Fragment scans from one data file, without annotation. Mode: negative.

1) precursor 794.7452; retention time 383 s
303.232 100
279.233 98
598.785 88
305.248 85
526.745 71
281.248 71
562.776 65
689.920 63
460.825 62
750.993 57
89.900 57
464.789 54

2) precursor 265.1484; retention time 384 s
265.148 100
96.960 26
149.978 1

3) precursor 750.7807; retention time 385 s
456.848 100
420.826 60
194.947 47
96.970 29
402.813 27
438.837 19
198.920 17
99.853 16
216.927 14
60.055 14
84.920 12
200.165 11

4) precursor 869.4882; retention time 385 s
96.970 100
78.959 13
771.509 13
176.936 6
659.513 5
194.947 5
709.709 3
753.337 3
289.071 3
198.900 3
302.871 3
158.202 3
233.089 3

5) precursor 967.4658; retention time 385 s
96.970 100
771.507 37
78.959 23
176.936 14
659.515 14
194.947 7
348.944 4
943.066 4
910.490 3
260.916 3
622.837 3

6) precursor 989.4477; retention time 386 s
216.929 100
198.918 72
96.970 49
78.959 22
176.937 5
538.844 5
423.099 5
216.949 5
421.726 4
489.772 4
334.402 4
263.940 4
145.858 4

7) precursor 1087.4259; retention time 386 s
216.929 100
198.918 54
96.970 31
78.959 18
314.905 12
176.936 4
620.030 3
548.119 3
363.099 3
266.982 3
98.949 2

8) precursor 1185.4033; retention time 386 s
216.928 100
198.918 32
96.970 31
314.906 15
953.220 9
1125.172 9
279.214 8
540.290 7
250.773 7

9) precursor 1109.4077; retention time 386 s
318.877 100
336.888 56
300.866 55
198.918 40
216.928 19
96.970 19
905.609 12
193.933 12
870.942 11
286.064 11
78.959 11
223.051 10
147.887 9
145.105 9
150.125 9

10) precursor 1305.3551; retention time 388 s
336.887 100
318.876 89
254.065 19
300.866 18
782.333 17
108.146 16
275.896 15

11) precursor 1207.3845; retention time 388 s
318.877 100
336.888 92
300.867 50
216.929 23
659.044 16
914.474 15
96.970 15
703.804 13
198.919 12
183.107 11
92.932 11

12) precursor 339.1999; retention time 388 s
339.200 100
218.811 3
217.275 3
69.048 3
50.997 2

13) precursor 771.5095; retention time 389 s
96.970 100
78.959 25
659.512 8
279.233 2
307.265 2
281.249 2

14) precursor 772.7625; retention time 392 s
96.970 100
282.252 78
442.807 73
281.249 63
253.217 57
280.238 52
279.234 46
424.794 31
460.819 28
254.222 26
307.266 23
478.825 23
78.959 18
742.191 17
194.946 16
363.920 14
76.945 13
540.801 13
538.413 13
146.895 13
151.089 13

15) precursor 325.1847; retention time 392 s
325.185 100
183.012 2
71.949 1
112.958 1

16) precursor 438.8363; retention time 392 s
96.970 100
174.219 21
178.155 21
265.942 19
317.353 19
58.081 17
78.959 17

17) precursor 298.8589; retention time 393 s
152.151 100
100.003 87

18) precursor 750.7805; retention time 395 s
456.846 100
420.828 48
194.947 26
96.969 25
438.840 23
716.595 15

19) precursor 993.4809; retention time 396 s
96.970 100
797.524 40
78.959 29
194.947 8
685.534 8
176.936 6
651.835 4
79.071 3
227.269 3
80.108 3
623.130 3

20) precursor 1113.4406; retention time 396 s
216.929 100
198.918 50
96.970 30
78.959 14
314.906 6
832.854 4
735.094 3
411.262 3
993.542 3
555.190 3
574.058 3
300.835 3
224.997 3
394.681 3
418.180 3
541.245 3
108.927 3

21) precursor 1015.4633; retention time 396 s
216.928 100
198.918 57
96.970 42
78.959 22
667.895 5
222.240 4
288.104 4
381.704 4
433.061 4
739.071 4
170.893 4
580.570 4
668.050 4
238.296 3
151.104 3

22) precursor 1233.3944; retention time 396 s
318.877 100
300.867 70
336.888 57
216.928 35
96.970 15
198.918 14
1050.894 10
860.277 10
1031.492 9
313.288 8

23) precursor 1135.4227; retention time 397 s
318.878 100
300.867 93
336.887 68
216.928 44
96.970 16
78.958 14
601.423 11
128.865 10
84.115 10
89.083 9

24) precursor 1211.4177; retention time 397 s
216.928 100
198.918 64
96.970 42
194.946 14
176.936 13
314.906 12
789.886 10
317.295 9
554.643 9
157.092 8

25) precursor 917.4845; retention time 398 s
198.918 100
96.970 86
216.928 83
78.959 11
494.436 10
150.957 9

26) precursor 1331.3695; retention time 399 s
318.878 100
336.888 63
300.867 59
194.946 31
1098.760 31
181.925 27

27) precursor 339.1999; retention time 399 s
339.200 100
175.899 3
200.923 3
148.962 3
238.057 3
144.001 3
117.147 3

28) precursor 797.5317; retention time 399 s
96.970 100
282.251 51
306.253 46
281.249 24
78.959 24
305.249 21
512.805 13
620.088 11
154.835 11
98.024 10

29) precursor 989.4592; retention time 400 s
279.232 100
281.249 87
771.525 73
541.428 15
172.799 12
668.792 12
119.088 12
163.095 12
198.125 10
98.105 10

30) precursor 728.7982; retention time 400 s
434.864 100
404.712 35

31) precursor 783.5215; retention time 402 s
281.249 100
291.233 99
267.233 26
263.096 17
132.153 17
218.941 17
662.387 16
180.926 15
88.998 13
127.850 13

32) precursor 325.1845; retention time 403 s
325.185 100
183.012 3
174.813 1

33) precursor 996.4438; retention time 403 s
96.970 100
78.959 42
176.936 35
194.947 27
719.634 10
272.046 10
621.470 9
276.769 9
107.998 9
318.943 8
186.858 8

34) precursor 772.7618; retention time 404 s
279.233 100
281.249 97
282.253 83
280.237 73
152.996 7
307.265 7
253.218 7
460.816 5
442.806 5
308.268 4
254.220 4
280.268 2

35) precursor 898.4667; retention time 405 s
96.970 100
78.959 26
176.936 14
194.947 14
429.418 7

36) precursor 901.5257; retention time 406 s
171.007 100
255.233 63
78.959 51
152.996 42
281.249 24
673.486 13
901.524 10
391.229 9
484.879 7
357.112 7
642.485 7
421.222 7
535.009 6
547.593 6
73.918 5

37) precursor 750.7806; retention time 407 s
456.848 100
420.825 55
438.835 25
216.929 20
96.970 18
194.946 17
176.936 14
364.747 12
144.007 11
297.100 11
93.865 10
80.942 9

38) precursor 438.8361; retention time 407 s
96.970 100
300.865 60
65.920 48
385.221 48
92.030 39
54.032 39
115.040 38

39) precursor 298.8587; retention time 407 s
140.840 100
298.858 92
129.825 90
58.071 77

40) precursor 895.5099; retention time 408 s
96.970 100
279.233 98
307.265 69
797.532 28
281.249 27
96.960 26
78.959 24
472.733 18
305.249 16
236.188 16
115.882 16
281.005 15

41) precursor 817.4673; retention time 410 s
281.249 100
719.492 48
227.202 47
96.960 11
692.869 3
404.178 3
96.970 3
630.380 3
74.963 3
62.003 2

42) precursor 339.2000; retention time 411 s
339.200 100
104.862 2
129.057 2
132.942 2

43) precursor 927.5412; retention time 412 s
171.007 100
281.249 91
78.959 56
152.996 42
927.541 14
417.241 13
227.033 8
540.123 8
354.924 7
332.877 7
877.512 7
116.858 7
516.171 7
89.959 7

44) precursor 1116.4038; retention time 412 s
216.928 100
198.918 50
96.970 34
314.905 9
78.959 8
485.145 7
588.222 5

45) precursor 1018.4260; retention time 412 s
216.928 100
198.918 56
96.970 54
78.959 9
176.937 9
432.853 9
492.268 9
239.139 9
320.166 8
255.956 8
755.892 8
140.979 7
141.146 7
270.264 7

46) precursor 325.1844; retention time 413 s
325.185 100
183.013 1
210.888 1
78.067 1

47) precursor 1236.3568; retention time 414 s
336.887 100
318.877 87
300.866 81
216.929 33
604.847 20
427.670 19
175.853 15

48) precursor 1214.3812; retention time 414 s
216.929 100
198.918 24
96.970 22
194.946 15
823.208 11

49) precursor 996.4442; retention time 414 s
96.970 100
176.936 34
78.959 31
194.946 27
800.495 17
615.870 5
69.991 4
218.236 3

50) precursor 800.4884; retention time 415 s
96.970 100
78.959 29
281.247 3
306.251 3
626.295 3
188.241 2
278.163 2
596.399 2
106.875 2

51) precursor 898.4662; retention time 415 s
96.970 100
176.936 26
78.959 10
194.947 7
604.266 5
206.065 4
63.039 4

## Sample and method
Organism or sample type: Homo sapiens
MS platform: Thermo Q Exactive Orbitrap
Preparation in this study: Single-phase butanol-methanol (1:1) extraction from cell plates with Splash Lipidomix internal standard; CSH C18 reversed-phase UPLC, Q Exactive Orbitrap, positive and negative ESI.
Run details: method: negative polarity, reversed-phase C18; extract: butanol-methanol (1:1); material: LNCaP AI cells; strain: LNCaP AI; chromatography: Reversed phase; Acquity CSH C18 (100 x 2.1mm, 1.7um)
Title: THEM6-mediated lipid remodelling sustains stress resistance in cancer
